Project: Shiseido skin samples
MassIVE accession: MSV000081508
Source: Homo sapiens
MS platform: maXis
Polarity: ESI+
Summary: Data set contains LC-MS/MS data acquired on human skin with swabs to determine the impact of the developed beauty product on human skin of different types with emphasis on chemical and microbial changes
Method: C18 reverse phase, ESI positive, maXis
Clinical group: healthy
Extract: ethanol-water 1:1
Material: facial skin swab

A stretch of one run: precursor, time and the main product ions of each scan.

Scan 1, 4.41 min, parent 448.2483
103.0746 100% / 117.0905 21% / 133.0856 26%
140.0899 13% / 147.1034 37% / 148.1093 16%
156.0762 13% / 161.1161 17% / 180.1018 14%
182.0962 12% / 205.1443 11% / 209.1250 12%
223.1559 19% / 253.1506 11% / 282.1700 11%
359.2000 11% / 387.7144 14% / 401.6564 12%
403.2358 21% / 429.1913 20% / 445.2617 15%
445.7690 43%

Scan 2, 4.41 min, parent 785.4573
115.0777 52% / 131.0677 59% / 178.0506 54%
195.0633 54% / 203.0736 52% / 241.1649 59%
250.9044 75% / 323.9471 82% / 413.1342 51%
431.9549 53% / 433.1776 100% / 433.7738 73%
459.1734 54% / 558.1265 58% / 629.2967 54%
665.3046 49% / 681.3959 46% / 752.7058 45%
759.5677 55% / 764.8951 47% / 773.3397 57%
783.4410 45%

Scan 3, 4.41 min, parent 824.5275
89.0549 67% / 103.0733 62% / 117.0900 94%
118.0910 100% / 147.1018 67% / 173.0677 51%
175.1324 50% / 268.1049 66% / 290.1060 60%
317.9546 71% / 345.0661 50% / 355.1205 50%
393.1543 50% / 394.7899 63% / 547.8361 47%
600.7508 68% / 650.6052 49% / 681.1952 54%
716.7737 59% / 721.3744 49% / 771.2214 67%
822.0196 50%

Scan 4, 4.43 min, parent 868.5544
103.0746 37% / 117.0867 39% / 147.1022 100%
148.0981 36% / 149.1183 36% / 161.1183 41%
165.1098 37% / 297.1867 30% / 333.2385 43%
341.0930 35% / 453.1304 34% / 481.1197 40%
628.9680 31% / 637.0717 50% / 637.4769 46%
642.7440 40% / 670.7215 30% / 694.3680 35%
717.6964 32% / 747.4498 35% / 819.2672 51%
851.5571 41%

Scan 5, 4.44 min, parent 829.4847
177.0966 48% / 228.1377 51% / 237.0729 53%
238.0645 49% / 262.1478 49% / 350.8833 44%
355.1971 53% / 395.4183 60% / 436.1438 44%
451.2631 45% / 475.1290 44% / 492.2888 45%
513.2308 44% / 519.7822 79% / 617.2675 56%
635.8681 57% / 639.3150 45% / 669.2557 45%
677.7056 54% / 720.3812 100% / 720.4705 56%
827.9639 71%

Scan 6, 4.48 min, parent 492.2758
89.0593 27% / 101.0768 17% / 103.0757 100%
104.0799 17% / 133.0838 50% / 147.1002 47%
162.1042 20% / 165.1098 16% / 177.1136 22%
191.1209 16% / 204.0848 20% / 205.1439 28%
263.1624 17% / 301.1642 19% / 307.2060 16%
367.0300 20% / 369.8253 16% / 477.4354 18%
489.2780 33% / 489.7902 32% / 490.2736 25%
490.3091 32%

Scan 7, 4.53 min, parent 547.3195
103.0740 100% / 117.0899 59% / 118.0956 10%
133.0855 35% / 134.0849 15% / 147.0998 46%
148.1048 22% / 161.1163 21% / 175.1403 10%
177.1105 16% / 179.0979 10% / 209.1312 13%
224.1319 12% / 268.1645 12% / 292.1375 11%
323.2132 10% / 327.1971 12% / 420.8379 12%
489.8111 10% / 544.3325 12% / 544.8196 11%
545.2971 13%

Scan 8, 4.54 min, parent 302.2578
83.0492 3% / 120.0821 3% / 183.1727 7%
236.2357 18% / 237.2405 3% / 246.2146 3%
248.2358 8% / 250.2438 3% / 251.9083 4%
264.2295 6% / 265.2312 6% / 266.2473 100%
267.2509 17% / 272.8966 4% / 284.2515 10%
285.2701 5% / 292.1649 5%

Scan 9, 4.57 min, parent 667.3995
103.0747 100% / 117.0933 49% / 131.1057 35%
133.0855 37% / 134.0893 37% / 147.1059 72%
177.1131 54% / 191.1225 29% / 209.0932 25%
221.1366 28% / 259.1491 24% / 261.1071 32%
265.1642 44% / 267.1563 21% / 283.1804 23%
290.1666 22% / 299.1881 25% / 329.1261 22%
509.2903 21% / 647.2192 21% / 663.9464 25%
665.3835 55%

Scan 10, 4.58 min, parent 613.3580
103.0742 87% / 117.0900 68% / 132.1131 34%
133.0859 76% / 147.0999 100% / 148.1035 29%
151.0805 35% / 165.1117 30% / 184.1222 32%
195.9149 30% / 226.2247 39% / 357.1935 38%
360.8538 34% / 380.2016 32% / 385.2566 35%
497.7903 28% / 517.3262 29% / 522.7692 33%
570.9845 29% / 582.4305 36% / 602.0682 29%
610.3865 42%

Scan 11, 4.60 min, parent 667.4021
87.0804 20% / 89.0569 17% / 103.0748 100%
117.0902 33% / 133.0873 22% / 146.1018 29%
147.1015 69% / 161.1167 32% / 165.1093 18%
175.0991 17% / 203.1191 17% / 219.1250 22%
261.1165 18% / 283.1722 16% / 391.1879 16%
401.2115 24% / 427.1226 17% / 478.0708 19%
583.0751 16% / 610.1623 28% / 663.4807 19%
665.3333 23%

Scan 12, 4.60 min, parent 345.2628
113.0554 6% / 199.0971 5% / 226.2152 100%
227.0676 4% / 227.2213 4% / 228.2173 6%
240.2321 23% / 276.1473 7% / 299.2653 4%
308.8996 8% / 337.1651 6% / 343.2162 5%
343.2914 5%

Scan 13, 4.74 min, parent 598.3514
87.0796 20% / 89.0588 40% / 103.0758 90%
117.0896 81% / 131.1089 36% / 133.0811 40%
135.0989 24% / 136.0779 38% / 147.1015 100%
161.1158 57% / 175.1322 19% / 177.1119 85%
191.1268 26% / 192.1254 19% / 205.1375 20%
224.1308 32% / 235.1584 30% / 265.1636 20%
459.1203 20% / 544.4929 20% / 595.3585 26%
595.8596 20%

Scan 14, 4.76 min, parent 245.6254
172.8054 8% / 188.9731 44% / 196.1085 44%
204.0365 31% / 212.9696 42% / 216.1201 100%
221.0487 25% / 225.9326 17% / 229.0839 38%
229.2119 31% / 232.1197 38% / 232.1809 11%
232.2565 5% / 239.9030 27% / 240.9461 24%
241.0176 32% / 243.1292 26% / 244.0899 53%

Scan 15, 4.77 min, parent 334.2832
109.1007 24% / 207.0558 9% / 221.1611 12%
226.0894 12% / 226.2168 9% / 238.2446 16%
241.1042 14% / 254.0111 10% / 256.2642 18%
261.1347 19% / 280.2640 15% / 281.2706 10%
286.0687 11% / 298.2747 33% / 299.1948 12%
299.2956 12% / 316.2826 100% / 316.8886 12%
317.2931 19% / 320.8896 16% / 332.1452 10%
332.2806 12%

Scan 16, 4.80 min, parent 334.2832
97.1001 9% / 107.0783 8% / 123.1077 10%
137.1307 9% / 143.1055 7% / 155.1386 8%
195.0753 10% / 201.1441 10% / 224.2381 8%
237.2195 9% / 238.1205 11% / 238.2508 11%
247.1027 10% / 250.2507 23% / 263.2551 12%
280.2703 25% / 281.2654 13% / 298.2700 33%
299.0162 8% / 314.2672 11% / 316.2833 100%
317.2864 32%

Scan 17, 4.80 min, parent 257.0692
163.0753 100% / 191.0392 58% / 219.0087 72%
229.0442 69% / 249.7230 16% / 252.8640 68%

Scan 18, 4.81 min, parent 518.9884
89.0604 62% / 133.0804 34% / 157.0622 22%
162.1163 25% / 205.1391 26% / 230.9270 27%
240.1575 27% / 254.1401 25% / 259.1274 22%
289.9431 28% / 299.1236 21% / 304.3480 25%
335.2197 20% / 434.3425 24% / 454.2145 26%
483.3373 21% / 498.4944 33% / 499.0042 30%
501.0130 25% / 507.4957 100% / 507.9953 54%
517.3079 68%

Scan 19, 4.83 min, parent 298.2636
83.0501 8% / 93.0542 4% / 94.0649 6%
97.0988 5% / 153.0847 4% / 162.1260 5%
183.0313 8% / 214.2167 5% / 229.0688 5%
248.2376 16% / 250.2533 37% / 260.2379 5%
263.2604 4% / 268.2700 11% / 272.8951 7%
275.2607 5% / 278.2432 10% / 278.2849 10%
279.2232 9% / 279.2444 6% / 280.2621 100%
281.2628 28%

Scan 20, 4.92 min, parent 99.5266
88.0220 41% / 90.9455 21% / 97.0266 100%

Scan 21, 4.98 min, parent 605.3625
103.0748 100% / 117.0933 77% / 131.0727 40%
133.0836 42% / 177.1073 89% / 246.1499 42%
256.0838 57% / 315.1805 37% / 326.8984 42%
357.3561 49% / 403.0813 46% / 434.9303 38%
467.0233 64% / 475.6586 37% / 496.9467 43%
509.4983 70% / 518.6148 39% / 558.8035 39%
560.2757 47% / 582.1102 39% / 593.2925 44%
603.3212 40%

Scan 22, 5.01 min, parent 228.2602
228.2676 100%

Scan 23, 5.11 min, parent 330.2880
102.0885 5% / 179.0710 5% / 212.2144 5%
216.0102 5% / 217.0543 4% / 229.2412 4%
230.0860 6% / 235.1586 6% / 262.2545 4%
264.2711 19% / 274.2547 6% / 276.2671 14%
277.2516 7% / 287.1421 5% / 292.2599 9%
292.2872 4% / 294.2783 100% / 295.2805 39%
312.2910 47% / 313.2939 16% / 314.1621 4%
328.3468 5%

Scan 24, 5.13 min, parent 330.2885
166.0766 7% / 188.0819 6% / 211.2031 10%
219.1360 7% / 223.1908 6% / 239.0694 8%
255.0887 7% / 259.0546 5% / 259.2476 5%
264.2694 17% / 265.2766 8% / 270.1370 8%
273.8601 6% / 277.2724 8% / 287.0937 5%
294.2778 100% / 295.2417 7% / 295.2841 40%
312.1624 6% / 312.2860 41% / 313.2821 6%
322.9004 6%

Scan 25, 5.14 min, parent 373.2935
254.2461 100% / 255.2504 18% / 362.8672 4%

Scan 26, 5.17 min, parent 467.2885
87.0981 21% / 89.0569 54% / 101.0578 66%
103.0733 100% / 104.0780 28% / 117.0902 75%
133.0881 36% / 145.0831 22% / 147.1015 44%
157.0989 24% / 161.1240 23% / 175.1327 25%
177.1089 26% / 177.1340 25% / 191.1288 24%
245.1383 24% / 247.0895 24% / 288.9294 21%
330.9624 26% / 371.1151 25% / 452.7485 30%
465.2646 29%

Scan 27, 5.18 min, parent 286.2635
238.2509 9% / 245.0957 5% / 250.2559 6%
268.2628 100% / 269.2667 17%

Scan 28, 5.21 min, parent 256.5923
98.9733 24% / 107.0894 13% / 128.9814 24%
135.0800 30% / 147.0371 26% / 156.0488 26%
159.1164 18% / 172.0605 20% / 177.0097 12%
193.0670 14% / 196.1389 15% / 197.0219 18%
203.0278 21% / 227.0509 16% / 227.0810 15%
236.0905 46% / 236.8737 19% / 245.0894 100%
246.0934 16% / 251.0616 15% / 254.0996 94%
255.0572 15%

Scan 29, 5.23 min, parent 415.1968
89.0611 9% / 103.0737 13% / 119.0850 100%
133.0850 6% / 134.0860 8% / 135.0789 10%
137.1310 9% / 147.0975 8% / 235.1517 7%
256.9236 10% / 269.1747 6% / 283.1947 8%
335.0876 9% / 351.2397 5% / 351.8695 8%
377.1486 6% / 380.1706 7% / 390.0576 6%
390.2174 9% / 404.8530 6% / 410.1619 6%
413.2524 10%

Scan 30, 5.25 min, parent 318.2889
95.0841 10% / 97.0633 9% / 111.1122 12%
217.0977 14% / 226.8807 10% / 232.9357 9%
233.0591 11% / 252.2699 19% / 252.9043 16%
253.2538 9% / 264.2647 33% / 265.2732 13%
270.2817 15% / 272.8603 9% / 280.2745 12%
282.2817 75% / 283.2863 24% / 292.9655 11%
300.2871 100% / 301.2921 32% / 308.8756 11%
313.9076 11%

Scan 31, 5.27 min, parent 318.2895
90.0530 11% / 134.9463 12% / 143.1076 11%
149.1268 12% / 165.1574 12% / 169.0567 12%
181.0116 9% / 196.0781 11% / 226.2504 12%
241.9437 9% / 250.2498 11% / 252.2656 22%
254.2798 15% / 256.1302 9% / 264.2731 12%
265.2485 9% / 282.2807 96% / 283.2825 23%
290.9078 14% / 300.2873 100% / 301.2959 15%
306.6702 10%

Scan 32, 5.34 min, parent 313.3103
268.2628 100% / 269.2682 14%

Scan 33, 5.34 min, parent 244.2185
109.1026 12% / 153.0739 3% / 183.1724 28%
226.2122 26% / 227.2005 100% / 228.2064 15%

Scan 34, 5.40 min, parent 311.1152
95.0826 4% / 97.0989 13% / 179.8798 5%
180.1388 17% / 193.0463 19% / 193.1610 22%
199.0747 10% / 215.0195 18% / 233.0605 23%
242.1881 19% / 268.2623 100% / 309.1246 22%
309.1436 17% / 309.2950 15%

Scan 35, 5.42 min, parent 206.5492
105.0334 100% / 152.9477 13% / 160.9950 25%
179.0002 34% / 195.0499 23% / 197.0154 5%

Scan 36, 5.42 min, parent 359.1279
149.0571 6% / 154.9260 5% / 154.9727 5%
167.0991 5% / 171.1201 5% / 172.9395 29%
173.9523 5% / 174.9753 4% / 190.9510 28%
197.0977 4% / 208.9645 7% / 225.1514 5%
280.2666 5% / 305.1210 5% / 322.2890 5%
323.1205 10% / 324.1204 4% / 325.1144 9%
341.1294 100% / 342.1305 23% / 344.8756 5%
351.6806 4%

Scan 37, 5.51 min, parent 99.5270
81.0438 10% / 88.0211 60% / 90.5256 61%
99.5295 100%

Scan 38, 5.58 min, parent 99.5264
80.9907 26% / 88.0240 100% / 96.9690 34%
97.0300 30%

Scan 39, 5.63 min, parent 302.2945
90.0058 27% / 194.9068 22% / 209.2098 4%
212.1249 28% / 224.1342 22% / 254.2808 19%
254.9859 14% / 255.1672 4% / 258.1789 17%
266.2905 26% / 282.2734 21% / 284.2942 100%
285.2968 24% / 286.0242 5%

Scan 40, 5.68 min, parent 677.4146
101.0595 19% / 103.0747 63% / 117.0908 100%
131.1072 27% / 133.0850 26% / 147.1001 32%
161.1164 16% / 177.1162 26% / 191.1275 37%
221.1393 19% / 235.1526 31% / 246.1473 15%
286.1842 14% / 437.2690 14% / 470.2993 13%
497.7453 15% / 513.3312 14% / 631.3308 13%
644.4029 16% / 674.9283 19% / 675.3948 32%
675.8954 18%

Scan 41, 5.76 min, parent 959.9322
135.1168 55% / 140.0776 59% / 159.1011 45%
345.1593 48% / 357.1503 48% / 380.1985 51%
411.1038 41% / 413.1745 47% / 473.8088 56%
561.3077 47% / 677.3367 44% / 677.5199 44%
678.2917 46% / 688.3660 56% / 771.4625 48%
771.8287 43% / 802.2775 43% / 817.4033 45%
826.8088 58% / 913.2597 57% / 939.0602 56%
957.4451 100%

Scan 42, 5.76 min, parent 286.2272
86.0577 7% / 104.0700 100% / 105.0745 3%
183.1700 3% / 268.2253 28% / 269.2285 5%

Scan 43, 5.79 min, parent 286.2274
86.0599 4% / 104.0701 100% / 105.0751 4%
183.1723 4% / 226.2154 3% / 268.2291 23%

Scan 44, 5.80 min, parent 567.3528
87.0412 32% / 89.0583 31% / 103.0757 52%
104.0765 24% / 117.0889 100% / 131.1066 45%
133.0868 82% / 147.1012 28% / 175.1333 71%
176.1370 24% / 177.1145 48% / 191.1307 32%
193.1428 22% / 203.1303 24% / 268.1436 26%
277.2660 25% / 281.1919 40% / 337.2204 21%
417.2549 21% / 430.1983 26% / 533.3371 32%
565.3254 26%

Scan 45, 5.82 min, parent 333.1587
127.1091 18% / 241.8709 17% / 250.1897 19%
253.0783 26% / 253.2132 100% / 263.0741 19%
304.6839 5% / 313.2053 11% / 313.8996 11%
315.7425 5% / 317.1670 14% / 331.1937 16%
331.2325 11%

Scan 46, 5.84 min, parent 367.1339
149.0631 28% / 177.0248 21% / 225.1497 48%
241.1458 23% / 243.0870 28% / 243.1573 39%
261.1750 58% / 269.1827 25% / 271.2018 22%
277.2067 22% / 287.1844 100% / 287.2130 42%
297.1481 21% / 301.2863 32% / 303.1815 39%
305.2512 21% / 305.3151 24% / 306.1829 21%
321.2982 30% / 344.1083 24% / 349.1482 32%
365.1327 20%

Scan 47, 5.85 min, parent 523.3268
85.0619 40% / 99.0536 42% / 107.0861 40%
117.0872 76% / 131.1089 40% / 133.0841 50%
147.0996 100% / 161.1176 66% / 177.1166 43%
194.1203 46% / 217.1138 46% / 245.1577 48%
300.8143 40% / 303.1912 48% / 432.9383 54%
455.0427 49% / 461.2761 43% / 480.2721 41%
498.4890 79% / 516.5067 40% / 521.3184 58%
523.3225 42%

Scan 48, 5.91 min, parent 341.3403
163.0745 9% / 213.0775 3% / 292.9980 3%
296.2955 100% / 297.2995 13%

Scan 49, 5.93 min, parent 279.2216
80.9493 43% / 82.0713 44% / 95.0858 90%
110.1100 50% / 123.1192 100% / 135.1143 29%
137.1369 55% / 147.1157 39% / 151.1511 49%
160.1250 36% / 161.1317 40% / 178.1285 29%
187.1559 30% / 191.1397 77% / 195.1423 85%
209.1526 72% / 223.1660 74% / 230.9156 68%
243.2076 29% / 244.2286 57% / 261.2293 47%
277.0907 50%

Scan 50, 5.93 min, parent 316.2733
88.0735 25% / 97.0977 5% / 106.0857 100%
107.0878 5% / 123.1128 5% / 149.0613 4%
242.9101 8% / 248.1787 5% / 253.1955 8%
254.2482 3% / 254.8731 5% / 255.2291 8%
256.2277 4% / 287.9151 3% / 298.2695 8%
298.3061 4% / 299.8370 4% / 314.2872 6%

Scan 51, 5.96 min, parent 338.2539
120.9387 34% / 126.0220 39% / 169.1001 26%
202.8398 38% / 214.0435 20% / 226.7718 12%
235.0894 49% / 248.9461 26% / 249.1884 39%
268.0912 12% / 269.9178 34% / 277.9973 13%
278.0783 9% / 294.9187 18% / 296.2259 28%
296.2958 100% / 296.9434 9% / 297.0110 29%
298.9194 7% / 311.0729 25% / 321.2397 23%
336.2401 30%

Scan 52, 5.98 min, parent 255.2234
97.0644 29% / 98.1062 19% / 101.0914 13%
121.0994 18% / 123.1177 16% / 133.0641 14%
135.1164 13% / 139.1088 20% / 157.1194 10%
163.1505 20% / 167.1422 14% / 181.1564 12%
185.1491 8% / 215.0557 13% / 217.1914 12%
219.2091 32% / 220.2131 9% / 221.1103 10%
223.1387 18% / 237.2179 100% / 238.2188 10%
238.9485 13%

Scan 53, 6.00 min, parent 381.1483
93.0686 26% / 128.9949 27% / 199.0735 28%
208.9618 31% / 223.0907 23% / 223.1306 29%
225.1513 31% / 226.1387 24% / 243.1626 72%
261.1759 67% / 277.1819 43% / 279.1862 48%
283.1991 40% / 285.1637 23% / 287.1860 23%
299.2419 25% / 301.2035 100% / 319.2097 38%
319.2495 32% / 320.2219 22% / 337.2248 30%
363.1536 27%

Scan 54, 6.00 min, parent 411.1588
198.0447 22% / 209.1744 20% / 227.0638 27%
241.1504 54% / 243.1656 46% / 245.0781 41%
259.1579 64% / 261.1714 28% / 262.1823 25%
266.1308 20% / 279.0927 31% / 287.1879 100%
305.1913 21% / 307.1506 20% / 310.3193 21%
331.2145 88% / 333.2395 21% / 349.2228 34%
370.2337 23% / 377.7225 26% / 393.1549 51%
404.0194 28%

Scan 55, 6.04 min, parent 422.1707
99.0769 20% / 115.1084 12% / 145.0102 10%
225.1560 14% / 230.8984 13% / 243.1701 13%
254.1177 12% / 259.1503 25% / 283.1628 14%
301.2064 37% / 305.9818 12% / 317.1768 39%
318.1891 23% / 319.2189 39% / 337.2232 13%
368.8704 11% / 381.1646 71% / 382.3814 13%
397.1285 25% / 399.1716 100% / 400.1672 24%
420.2730 12%

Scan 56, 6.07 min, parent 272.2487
95.0849 12% / 109.1001 10% / 111.0808 8%
125.0931 13% / 137.1239 8% / 139.1124 6%
157.1205 8% / 163.1450 11% / 167.1419 12%
176.0745 11% / 179.1811 7% / 184.9387 12%
186.1555 7% / 212.2081 15% / 219.2153 27%
230.9276 14% / 237.2158 13% / 254.2514 18%
255.2315 100% / 255.2808 7% / 256.2349 29%
270.3242 11%

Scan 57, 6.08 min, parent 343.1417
105.0320 25% / 106.0342 5% / 163.0758 100%
164.0805 10% / 165.0785 6% / 245.0690 4%
296.2515 3% / 296.2932 49% / 297.2964 17%
322.1838 4% / 341.3511 75%

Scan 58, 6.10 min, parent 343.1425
83.0841 5% / 97.0960 6% / 105.0315 39%
120.1157 5% / 135.1198 7% / 163.0748 100%
164.0758 24% / 171.0120 6% / 240.0544 6%
240.2410 8% / 282.1062 5% / 296.2953 88%
297.2958 20% / 298.3024 10% / 305.9631 5%
323.1499 5% / 327.2170 5% / 327.2768 4%
341.1911 6% / 341.2871 5% / 341.3500 94%
341.3943 5%

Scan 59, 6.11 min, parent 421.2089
146.9774 3% / 229.0765 3% / 251.0812 3%
283.1719 3% / 289.0942 3% / 341.2659 100%
342.2717 18% / 343.2685 6% / 377.2161 3%
383.1647 5% / 392.7024 3% / 401.1638 6%
419.1742 9% / 419.6771 3%

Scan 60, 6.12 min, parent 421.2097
149.0240 3% / 341.2668 100% / 342.2694 12%
379.7070 4% / 419.1803 18% / 419.2245 3%

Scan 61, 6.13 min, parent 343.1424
105.0313 30% / 106.0333 6% / 129.0593 8%
133.1005 5% / 161.0124 8% / 163.0739 100%
164.0803 25% / 165.0775 5% / 226.2124 4%
263.0706 5% / 296.2941 43% / 297.2975 39%
314.1195 5% / 327.2122 5% / 341.1683 5%
341.2651 6% / 341.3542 90% / 341.4092 4%

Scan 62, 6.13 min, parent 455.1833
160.1050 32% / 175.1055 28% / 190.9517 25%
223.1578 25% / 225.1534 42% / 233.0452 26%
239.0443 34% / 239.1292 26% / 259.1153 26%
259.1612 40% / 268.1350 31% / 269.0849 30%
281.8899 25% / 305.2031 32% / 351.9815 30%
375.2407 77% / 401.8289 27% / 437.1519 33%
437.1931 100% / 438.2155 53% / 439.1969 42%
453.3052 27%

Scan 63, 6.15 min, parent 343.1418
95.0829 9% / 105.0325 22% / 163.0722 100%
164.0794 13% / 192.8784 5% / 194.8823 6%
195.0453 7% / 221.1157 10% / 271.1366 9%
296.2942 100% / 297.3000 34% / 300.2907 3%
318.1596 5% / 341.2408 9% / 341.2648 7%
341.3537 73%
